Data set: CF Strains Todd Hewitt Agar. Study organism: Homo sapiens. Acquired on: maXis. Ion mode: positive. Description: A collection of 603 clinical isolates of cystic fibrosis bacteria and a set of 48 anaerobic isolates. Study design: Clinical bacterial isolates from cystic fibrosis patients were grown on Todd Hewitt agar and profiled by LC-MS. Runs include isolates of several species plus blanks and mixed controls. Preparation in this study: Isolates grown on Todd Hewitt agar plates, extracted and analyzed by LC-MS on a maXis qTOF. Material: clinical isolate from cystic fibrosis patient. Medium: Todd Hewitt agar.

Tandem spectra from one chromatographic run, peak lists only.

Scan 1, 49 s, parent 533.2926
MZ;rel_int
84.080;235
129.102;1000
173.129;125
184.110;129
185.166;143
187.116;125
203.061;148
209.086;123
217.084;146
222.044;219
226.117;270
240.052;219
244.162;122
246.144;119
284.114;124
312.188;146
313.154;204
331.158;267
332.159;139
369.105;189
370.116;118
444.246;297

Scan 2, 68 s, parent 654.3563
MZ;rel_int
129.100;257
187.140;189
212.113;208
215.152;220
227.112;491
228.116;213
251.137;169
265.131;189
298.145;274
298.179;169
308.174;208
310.130;283
380.182;208
392.192;174
397.219;194
401.261;186
409.200;264
428.247;249
527.292;189
637.318;191
652.266;245
654.354;1000

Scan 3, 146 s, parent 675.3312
MZ;rel_int
76.105;225
78.872;219
116.076;195
120.074;195
186.129;195
188.072;306
205.097;279
227.096;189
233.130;204
241.142;225
243.131;189
244.130;264
245.133;240
261.162;192
277.058;198
367.241;195
429.140;186
443.671;192
446.241;225
473.230;198
658.303;240
675.329;1000

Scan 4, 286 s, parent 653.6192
MZ;rel_int
86.095;336
173.125;263
174.130;278
199.108;394
201.122;311
226.118;405
227.102;388
230.113;292
244.129;745
245.122;342
340.160;317
343.183;272
344.181;927
391.230;272
405.211;351
453.247;540
455.263;330
486.269;332
523.267;243
583.321;1000
584.321;344
638.354;483

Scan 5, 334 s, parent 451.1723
MZ;rel_int
96.961;188
107.086;173
115.035;152
124.114;205
125.057;147
137.100;183
145.051;140
153.094;186
166.085;171
204.013;190
211.963;147
216.051;166
228.133;154
260.959;140
281.039;147
317.099;268
327.117;149
331.197;176
339.167;159
358.189;145
390.262;149
451.173;1000

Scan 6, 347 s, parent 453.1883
MZ;rel_int
76.941;97
102.089;123
119.087;97
133.063;108
136.946;112
176.039;94
176.097;102
189.001;95
202.107;112
211.135;105
226.169;92
265.986;107
278.044;120
292.974;94
293.113;108
295.057;105
319.115;148
332.279;94
333.657;110
407.166;95
420.267;108
453.190;1000

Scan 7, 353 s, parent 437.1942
MZ;rel_int
84.082;120
90.058;122
91.054;120
125.105;117
133.052;108
146.913;141
201.960;136
208.938;108
216.122;133
219.988;120
226.011;129
242.047;110
243.041;117
251.091;122
256.967;110
287.120;223
299.157;129
317.086;134
343.146;175
372.211;129
400.750;115
437.193;1000

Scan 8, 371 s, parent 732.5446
MZ;rel_int
98.060;142
117.090;238
151.015;156
175.130;175
176.140;124
200.147;142
207.165;177
216.080;147
240.968;149
291.221;210
316.126;147
347.031;142
349.272;124
391.169;128
407.293;172
437.191;1000
438.193;217
497.740;184
498.215;128
549.478;219
616.088;166
732.545;158

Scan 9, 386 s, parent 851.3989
MZ;rel_int
80.942;110
135.006;125
150.989;94
207.085;108
255.141;148
347.899;117
350.183;121
377.236;117
416.209;117
436.938;94
437.191;1000
438.204;269
439.198;94
439.230;142
451.176;121
500.952;92
506.265;131
542.213;110
577.519;110
634.025;98
646.737;92
703.395;110

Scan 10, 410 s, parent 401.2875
MZ;rel_int
109.099;80
114.086;83
119.090;68
131.000;68
138.051;69
141.069;95
146.011;61
173.053;57
202.108;95
214.014;75
222.006;65
249.935;61
265.919;59
271.062;71
278.858;66
293.181;138
296.246;61
296.296;239
297.294;123
329.206;79
341.114;65
401.286;1000

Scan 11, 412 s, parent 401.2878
MZ;rel_int
47.984;144
80.945;111
85.102;164
119.081;106
136.932;144
142.076;124
142.941;113
143.069;135
204.908;106
209.072;124
213.186;129
223.243;122
229.150;113
274.875;124
287.977;146
288.101;109
296.293;173
297.293;124
298.110;104
323.189;109
343.099;106
401.286;1000

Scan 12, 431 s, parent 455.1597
MZ;rel_int
85.027;115
107.080;111
116.072;105
119.084;241
120.089;128
131.006;97
134.072;115
142.091;126
149.021;126
177.091;119
187.910;113
202.126;138
209.124;105
223.049;130
231.062;107
264.139;109
289.991;117
304.120;107
321.089;103
323.085;152
420.175;113
455.160;1000
